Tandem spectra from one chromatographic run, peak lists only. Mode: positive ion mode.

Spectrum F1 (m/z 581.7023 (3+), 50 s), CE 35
145.8407;16  147.7780;14
152.6729;16  165.8958;14
173.4542;64  173.4637;100
173.7666;14  177.1117;52
199.1251;37  213.1008;17
221.1378;19  269.2282;16
321.2131;19  331.4070;18
349.2227;16

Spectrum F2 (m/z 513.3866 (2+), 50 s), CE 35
133.0856;100  136.3551;27
147.3304;28  147.3407;33
147.3497;47  147.3586;44
147.3685;49  147.3786;35
154.1845;33  173.4608;71
174.0190;36  177.1117;47
190.1800;34  195.7511;28
196.0885;34  219.7258;30
307.5063;43  352.0634;37
378.9320;33  540.9095;36
595.5388;36  614.2821;38

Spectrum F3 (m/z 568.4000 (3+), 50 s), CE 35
144.9741;8  148.3627;8
173.4593;100  177.1117;26
221.1379;20  276.7505;10
341.5384;10  522.9400;10
551.4503;30  745.5863;10
1234.4285;12  1434.7770;10

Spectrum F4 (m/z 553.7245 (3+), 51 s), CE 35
146.0928;8  173.4618;100
177.1118;9  199.1244;9
209.5129;8  212.5275;8
223.0629;18  224.7186;9
225.0547;9  280.9016;8
285.0109;15  354.8812;8
355.0704;36  371.1012;26
536.4583;18  673.3617;10
1066.1342;12

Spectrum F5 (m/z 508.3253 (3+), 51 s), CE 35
133.0854;93  147.3452;21
147.3542;23  147.3643;20
147.3728;18  173.4555;27
173.4628;23  177.1117;44
199.1245;17  221.1376;36
239.1481;17  312.6430;15
363.5352;15  452.6041;16
488.9236;14  491.4300;100
532.2796;16  569.3687;15
615.6213;15  796.3327;17
1350.4059;17  1452.5946;16

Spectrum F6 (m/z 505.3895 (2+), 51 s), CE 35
133.0855;100  134.0890;10
163.5704;10  173.4557;90
173.4651;49  175.8379;12
177.1117;46  182.0998;11
184.9444;11  199.1249;11
218.1759;10  221.1378;23
222.3580;11  234.6124;13
358.3568;14  362.2228;27
414.4469;13  547.0770;12
547.3341;15  600.6898;11
607.0797;11  993.5887;15

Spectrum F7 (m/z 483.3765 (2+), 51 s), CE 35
100.1178;9  120.4899;9
133.0855;82  142.0954;9
148.1526;10  155.8652;10
161.6015;9  173.4527;25
173.4621;100  177.1119;31
266.4237;12  268.9714;14
283.1747;23  343.8848;13
440.5264;14  497.8188;14
511.5796;14  565.3193;14
639.0594;14  654.4225;13
813.1181;15  910.1260;15

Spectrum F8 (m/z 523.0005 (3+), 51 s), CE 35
133.0855;100  147.3454;18
147.3538;28  147.3639;17
147.3726;21  147.3808;15
173.4568;30  173.4642;19
177.1116;48  199.1247;16
215.3503;15  221.1375;22
274.4343;14  280.1989;18
306.7041;18  318.8742;15
337.9189;15  345.3719;15
404.3158;17  468.6115;15
630.6271;16  1361.8057;17

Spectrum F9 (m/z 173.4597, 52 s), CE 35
60.9920;84  65.0539;88
130.0963;79  137.8972;100
150.9367;85

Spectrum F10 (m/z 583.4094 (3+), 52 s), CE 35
144.5637;36  147.3373;48
147.3459;41  147.3544;81
147.3636;68  147.3712;59
147.3797;35  162.6483;34
173.4592;100  177.1119;63
204.1403;35  221.1381;54
225.1033;40  329.3158;37
364.2983;45  526.4236;46
1043.6895;46  1112.7749;45

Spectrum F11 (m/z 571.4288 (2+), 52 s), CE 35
112.2433;4  116.3646;4
117.0907;8  123.0112;4
130.0949;4  133.0855;61
134.0890;8  143.8580;5
173.4599;100  177.1118;19
199.1245;10  200.7771;6
221.1378;13  221.6396;10
239.1488;7  243.1510;7
286.7406;5  304.5736;5
465.2467;7  563.4161;13
563.9163;10  792.4019;8

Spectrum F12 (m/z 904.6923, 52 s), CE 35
111.8804;61  123.0209;66
126.1168;82  142.9299;61
144.0250;67  177.1121;86
177.8090;80  199.9149;87
200.8970;94  277.3444;85
285.2538;89  465.2962;94
528.6591;90  635.4076;93
642.8754;84  873.5506;100
898.3926;97

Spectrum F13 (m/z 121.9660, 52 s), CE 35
51.7626;100  61.1211;73
62.7522;82  74.8660;82
94.0649;92  120.4570;95

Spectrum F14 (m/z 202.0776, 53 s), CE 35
53.2083;3  54.3773;3
54.3834;3  64.4241;3
75.1893;3  76.6614;3
80.3499;3  105.8836;3
147.3393;5  147.3479;5
147.3578;8  147.3668;4
147.3769;4  168.3683;3
173.4618;8  202.0772;100

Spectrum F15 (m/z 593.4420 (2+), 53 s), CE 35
118.2542;10  128.9571;11
133.0854;40  135.9145;10
142.0789;10  149.2271;11
149.2559;12  151.5477;10
168.1636;11  173.4601;100
177.1114;29  199.1249;14
217.3892;13  230.7773;12
243.3844;12  285.9375;14
357.7796;15  463.9411;14
467.2088;13  472.1442;12
535.2518;14  658.0458;16

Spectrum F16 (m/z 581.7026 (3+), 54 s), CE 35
164.6106;28  164.6193;24
171.0286;28  173.4545;52
173.4635;100  177.1121;29
183.2693;27  185.7855;26
221.1381;45  227.2375;26
229.2146;27  243.8543;25
255.3473;27  282.2778;38
295.3169;29  628.0173;29
688.5687;25  730.5505;30
913.9863;31  920.4467;27
1287.9380;34  1447.6427;31

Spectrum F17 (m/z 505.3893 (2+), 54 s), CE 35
117.0907;15  133.0855;92
155.1276;12  173.4614;100
177.1120;45  199.1248;21
221.1378;37  276.9240;12
283.1754;17  287.4718;13
358.8908;12  362.2221;45
362.7241;26  441.7777;12
465.0321;12  503.3042;19
518.4563;13  530.9107;14
547.3315;18  561.5234;12
591.3604;19  666.5518;14

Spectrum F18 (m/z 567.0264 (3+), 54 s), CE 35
173.4547;94  173.4644;100
177.1118;27  184.7744;12
196.9624;14  199.1248;16
208.1823;12  221.1384;14
222.2391;13  231.9394;15
240.7710;16  245.9297;13
256.0511;13  265.1625;11
642.5629;20

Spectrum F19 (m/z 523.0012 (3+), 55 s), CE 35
133.0856;70  134.0885;10
136.0076;9  142.6415;9
154.9625;10  158.2243;10
172.6140;11  173.4574;100
173.4673;18  177.1116;18
203.2958;11  220.7766;14
221.1380;25  258.3266;15
324.4704;12  442.6511;12
547.9866;14  570.0749;15
571.6797;13  620.1192;15
653.4109;17

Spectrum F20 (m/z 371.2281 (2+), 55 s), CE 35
89.0593;61  133.0858;53
147.3337;37  147.3418;50
147.3517;81  147.3600;93
147.3707;46  147.3796;63
147.4158;45  173.4600;89
177.1118;41  227.1266;41
255.9421;49  268.2625;100
349.9808;46  355.0694;77
413.6202;40  435.9134;43
447.1285;38  448.2774;44
449.8497;53  551.7500;53

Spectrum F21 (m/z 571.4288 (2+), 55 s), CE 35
116.9947;6  117.0912;7
133.0856;91  134.0889;8
138.3673;7  143.7238;8
156.6781;8  173.4601;100
177.1119;38  178.1155;13
197.1268;9  199.1250;11
221.1375;18  314.1166;9
314.4094;10  357.4040;10
428.7621;22  513.6099;10
636.3875;10  738.5129;12
887.6474;11  1095.9904;12

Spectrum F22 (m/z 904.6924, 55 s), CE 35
115.9871;26  115.9923;33
133.0854;100  224.1973;39
289.7361;40  424.1032;51
569.1436;45  581.2072;44
697.6452;47  724.9954;47
754.4677;51

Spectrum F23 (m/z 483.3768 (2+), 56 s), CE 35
133.0855;100  143.5933;17
147.3461;27  147.3557;34
147.3651;32  147.3850;17
161.6791;20  169.2077;17
173.4613;32  177.1115;37
192.9356;19  199.1248;19
221.1375;39  227.0187;16
244.2267;18  284.1780;20
313.3026;27  340.2095;46
394.0154;20  513.6109;21
579.3877;22  890.4457;24

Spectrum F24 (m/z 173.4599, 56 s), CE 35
54.2238;40  55.0127;32
56.1903;30  60.4522;29
67.9886;31  70.4860;45
72.2261;30  72.7966;31
76.8615;30  106.2952;33
109.7356;31  110.0336;27
114.2530;31  169.4893;33
173.4565;100

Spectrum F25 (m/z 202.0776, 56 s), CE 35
75.8906;3  95.9721;3
102.0911;5  157.0513;3
202.0773;100

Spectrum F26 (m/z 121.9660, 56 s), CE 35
79.9231;64  93.0569;99
95.0487;100

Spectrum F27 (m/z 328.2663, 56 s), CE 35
69.0586;12  75.0258;36
93.0363;100  98.9839;50
116.0521;17  117.0728;29
146.0107;10  174.9906;13
194.0157;12  198.0481;11

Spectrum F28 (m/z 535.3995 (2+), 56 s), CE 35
102.3111;14  104.3657;13
108.7211;14  109.7387;13
129.4263;18  133.0855;64
136.8092;17  139.1812;16
140.2672;17  173.4557;100
173.4651;51  177.1119;30
219.7917;20  237.0990;23
268.4778;21  270.1120;21
284.0962;23  336.8005;37
489.8076;24  845.0516;22
849.9645;23  1041.6808;24

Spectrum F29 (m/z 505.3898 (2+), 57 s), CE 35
117.0906;10  133.0855;75
163.5143;10  167.9478;11
173.4571;100  173.4665;21
177.1116;37  207.6377;12
221.1377;26  243.1511;11
251.0590;11  264.2140;11
283.1747;16  360.5614;11
362.2213;37  370.7366;10
408.5901;11  547.3294;20
548.6757;11  618.6290;11
652.4124;21  860.6617;13

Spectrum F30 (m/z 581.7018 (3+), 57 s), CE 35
147.5531;9  147.9071;9
152.6753;11  166.1586;11
173.4615;100  177.1118;18
194.8080;11  221.1377;25
243.1522;11  269.3437;12
471.3070;12  537.5329;14
603.3152;11  683.9818;13

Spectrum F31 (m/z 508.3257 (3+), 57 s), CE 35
133.0808;7  133.0856;49
138.6219;7  143.7405;6
155.0985;11  173.4526;17
173.4619;100  177.1116;20
177.5888;7  214.5844;8
221.1378;20  309.1917;9
361.3061;8  388.8726;9
461.6927;9  491.4306;60
539.1230;9  688.9885;10
807.6750;9  957.7252;9

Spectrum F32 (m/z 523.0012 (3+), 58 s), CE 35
133.0855;62  150.5254;8
151.4116;8  158.0768;9
162.5537;9  173.4532;19
173.4624;100  175.0613;11
177.1117;21  182.3873;8
200.0746;11  207.3640;10
221.1384;12  229.6506;10
269.0387;9  287.9394;11
296.7246;9  318.3256;10
379.0716;10  405.9073;10
1090.5575;13  1159.0397;13

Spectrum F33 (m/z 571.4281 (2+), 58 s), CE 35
125.0649;12  133.0855;61
165.6902;11  173.4556;100
173.4651;54  177.1120;26
196.2100;12  221.1385;16
236.0299;13  243.1515;21
266.6423;13  289.4052;12
302.3575;12  375.1115;14
412.6274;13  508.0596;16
548.2513;14  620.9355;13
669.5972;13  702.7098;13
744.8102;13  861.5497;14

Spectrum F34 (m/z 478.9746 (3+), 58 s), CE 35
133.0857;44  135.1879;13
142.1779;14  158.2297;17
173.4615;100  177.1116;44
201.9788;20  213.1908;17
221.1382;25  246.5192;19
306.6077;21  319.4990;17
365.2724;20  366.7088;19
424.7077;17  444.3458;20
727.7087;19

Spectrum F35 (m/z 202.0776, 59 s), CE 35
52.5693;3  60.5901;3
66.0114;3  74.3394;3
78.2309;3  80.8140;3
85.7576;3  154.7092;3
169.6360;3  173.4623;11
190.5533;3  202.0772;100

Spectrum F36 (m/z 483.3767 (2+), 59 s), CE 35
117.0906;17  133.0856;81
134.8179;13  154.0903;13
160.5052;13  173.4537;25
173.4627;100  177.1117;41
189.8914;13  193.0454;15
221.1379;27  234.6440;16
283.1754;25  284.1776;18
314.3081;16  333.0532;16
340.2103;25  444.1584;18
459.2794;21  591.3600;23
603.2178;21  725.3726;16

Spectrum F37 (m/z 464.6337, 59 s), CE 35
70.0340;20  89.0594;100
97.9894;19  103.8479;16
133.0853;53  172.0868;15
195.1230;17  328.8640;16
418.0525;17  447.4037;39
449.1604;16

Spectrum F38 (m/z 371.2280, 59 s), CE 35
89.0595;100  101.0598;41
121.0643;37  133.0856;48
147.0647;41  226.9103;37
304.0861;36  322.3410;51
338.9245;35

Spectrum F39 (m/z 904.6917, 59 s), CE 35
191.2090;75  195.0104;80
206.8558;81  536.9080;100

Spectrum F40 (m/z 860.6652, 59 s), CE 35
110.0511;48  114.1245;52
119.9221;53  131.0025;67
133.0854;95  214.0880;88
299.7914;83  350.7937;84
702.4597;83  746.6725;100

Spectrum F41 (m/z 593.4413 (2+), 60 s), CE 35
109.5266;7  124.1336;8
131.5325;7  133.0853;33
151.6881;8  162.9735;10
166.3937;9  168.7007;9
173.4561;100  173.4657;40
177.1118;14  183.1646;9
192.2673;11  202.9247;12
219.7696;9  220.5626;9
257.5890;13  694.1882;11

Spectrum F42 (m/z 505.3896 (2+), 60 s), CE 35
117.0908;11  133.0855;100
173.4612;39  177.1117;52
190.7376;13  199.1237;14
221.1379;29  263.3408;11
282.6554;12  283.1751;22
287.4453;12  322.5906;12
335.9333;12  362.2220;41
362.7239;19  385.3683;14
434.3048;12  503.3074;14
547.3353;15  591.3580;20
608.3855;17  635.3878;15

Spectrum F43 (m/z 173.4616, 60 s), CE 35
67.2966;24  77.6481;28
87.2919;26  89.4404;31
89.4632;25  95.0007;24
101.2922;27  107.3417;27
108.9871;30  119.2451;27
173.4635;100

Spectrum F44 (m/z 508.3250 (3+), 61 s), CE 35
133.0853;58  133.6117;10
134.1578;8  141.5702;8
144.5583;7  173.4588;100
176.7675;10  177.1113;40
199.1247;27  239.1471;11
283.1744;12  341.6803;10
491.4305;64  535.8069;13
782.9791;11

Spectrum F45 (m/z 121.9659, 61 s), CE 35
93.0570;80  94.0647;100
95.0279;70

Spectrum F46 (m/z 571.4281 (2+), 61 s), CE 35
133.0854;95  134.0886;11
153.9554;9  173.4605;100
177.1116;50  177.8658;12
199.1251;16  221.1378;29
227.0644;11  242.8249;12
251.5896;14  262.3300;10
265.1637;12  275.8856;11
293.4026;11  548.3342;17
563.4154;23  606.1160;13
636.3914;16  664.1935;12
680.4154;11  905.6880;17

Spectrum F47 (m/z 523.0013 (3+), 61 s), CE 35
133.0854;65  138.0628;13
144.3878;13  155.0983;25
173.4535;29  173.4630;100
177.1118;68  183.7476;16
221.1376;26  226.9975;18
227.3464;14  228.5686;20
229.0798;16  261.0136;16
285.6131;14  342.6389;15
349.5445;15  460.0032;18
551.8845;16  581.2065;18
984.6638;18  1490.3167;20

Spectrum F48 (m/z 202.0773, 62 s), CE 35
62.0598;4  77.9152;3
86.9525;3  108.9734;4
110.8854;3  128.0963;3
137.8171;3  157.8619;3
202.0773;100

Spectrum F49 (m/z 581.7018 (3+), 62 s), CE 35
155.1739;12  155.8212;11
173.4537;34  173.4629;100
177.1120;39  179.2807;12
190.9552;12  197.0277;11
199.1252;20  200.5188;12
209.4573;12  221.1373;21
229.6521;13  265.1636;15
282.2789;29  301.8802;14
374.8122;15  500.6031;13
1051.6984;14  1223.0532;18

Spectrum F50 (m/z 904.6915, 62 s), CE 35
95.0962;38  131.0698;51
133.0854;100  176.1318;55
217.8867;68  228.2296;66
256.1137;78  283.2438;66
292.8336;70  474.6833;72
540.1055;74  599.7097;87

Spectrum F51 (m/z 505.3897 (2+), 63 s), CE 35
114.6482;9  133.0855;100
139.0618;9  172.9175;9
173.4526;19  173.4620;77
177.1117;55  191.2009;10
199.1247;13  221.1377;24
224.7630;11  283.1747;21
362.2227;26  362.7224;14
462.8668;12  503.3074;17
547.3315;18  591.3581;17
652.4111;15  710.2211;12
735.5743;13  740.4659;12

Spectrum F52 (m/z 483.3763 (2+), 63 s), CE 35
99.7562;7  100.0658;7
104.0309;8  104.1379;8
127.6950;9  133.0855;44
137.0671;10  141.3399;9
173.4585;100  177.1117;36
205.2270;12  221.1387;14
224.9618;12  281.1960;15
283.1753;18  284.1776;16
297.3185;12  355.7983;11
360.3581;13  370.3773;13
398.8790;13  680.4141;16

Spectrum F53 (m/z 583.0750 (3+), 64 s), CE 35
142.4434;7  153.5434;7
173.4600;100  181.3954;8
186.4717;7  188.9692;7
212.3858;8  223.1150;10
223.9637;8  260.8462;8
300.2853;10  435.7519;9
538.5382;9  1381.0826;10

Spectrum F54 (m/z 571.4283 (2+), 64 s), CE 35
119.2734;5  119.2782;6
123.4820;6  133.0854;63
134.0890;8  142.4473;7
147.9445;7  157.2660;7
164.3450;7  173.4602;100
177.1119;29  221.1378;9
341.3406;9  379.5825;7
384.7836;8  400.8035;9
428.7620;12  519.8007;10
527.0182;9  653.4127;9

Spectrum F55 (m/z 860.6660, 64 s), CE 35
100.9572;39  118.8645;38
119.0254;40  122.1517;50
133.0855;100  140.9789;52
143.9110;50  148.8638;47
162.9811;51  177.1123;59
368.4224;73  591.7197;75

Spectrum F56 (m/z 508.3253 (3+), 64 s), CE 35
133.0856;69  173.4534;20
173.4623;75  177.1114;51
221.1387;14  311.7613;13
314.3076;15  397.2416;16
420.4394;14  455.8953;16
491.4301;100  501.1079;14
509.9283;14  526.0015;15
534.1315;14  563.2675;15
635.3818;17  810.3519;16
924.3735;15  931.6436;16
958.8625;15  1199.9612;15

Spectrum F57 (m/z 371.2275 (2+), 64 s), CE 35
89.0594;89  103.9308;27
123.4791;32  127.0791;40
133.0858;66  134.9495;39
147.3440;53  147.3538;100
147.3644;61  147.3735;79
150.9246;42  170.3300;44
173.4565;77  185.6603;66
260.0690;59  268.2636;54
342.1860;49  408.6387;53
460.3478;51  498.9594;50

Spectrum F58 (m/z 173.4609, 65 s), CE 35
56.0717;96  59.9015;86
118.1457;87  135.9264;100
156.0493;87

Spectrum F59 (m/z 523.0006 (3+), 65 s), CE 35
133.0854;88  133.9342;11
153.3880;12  173.4539;42
173.4632;100  177.1116;36
199.1251;29  215.0961;15
221.1382;33  262.6389;16
307.9028;16  313.9800;14
324.6726;16  697.3728;15
826.0483;17  912.8496;19
1308.6647;20

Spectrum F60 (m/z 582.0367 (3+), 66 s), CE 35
147.3386;62  147.3475;41
147.3573;55  147.3648;64
147.3743;39  147.3828;41
173.4576;74  177.1116;100
191.7750;43  221.1385;70
337.9582;40  361.1827;34
386.7039;35  413.6684;37
420.6388;42  495.0809;37
523.0809;42  537.5340;57
578.1442;46  1547.2371;45

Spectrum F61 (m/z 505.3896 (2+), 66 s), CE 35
133.0805;16  133.0855;100
148.8726;12  149.0869;12
173.4611;22  177.1116;30
199.1250;19  216.8159;12
220.9797;13  221.1375;31
239.1484;13  276.6117;12
303.9445;14  313.3564;15
333.2541;14  345.9896;12
362.2219;27  362.7217;16
455.3784;14  503.3055;21
660.5845;12  832.2890;14

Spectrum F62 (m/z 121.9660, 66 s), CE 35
53.0413;73  59.0138;60
59.9736;64  74.9886;63
94.0647;100  108.0345;63
120.0039;61

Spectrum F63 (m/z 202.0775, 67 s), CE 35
67.0195;3  102.0911;6
107.0866;3  202.0773;100

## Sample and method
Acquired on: Obitrap ID-X Tribrid
Method: HILIC, positive ESI, metabolomics
Run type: blank
Study: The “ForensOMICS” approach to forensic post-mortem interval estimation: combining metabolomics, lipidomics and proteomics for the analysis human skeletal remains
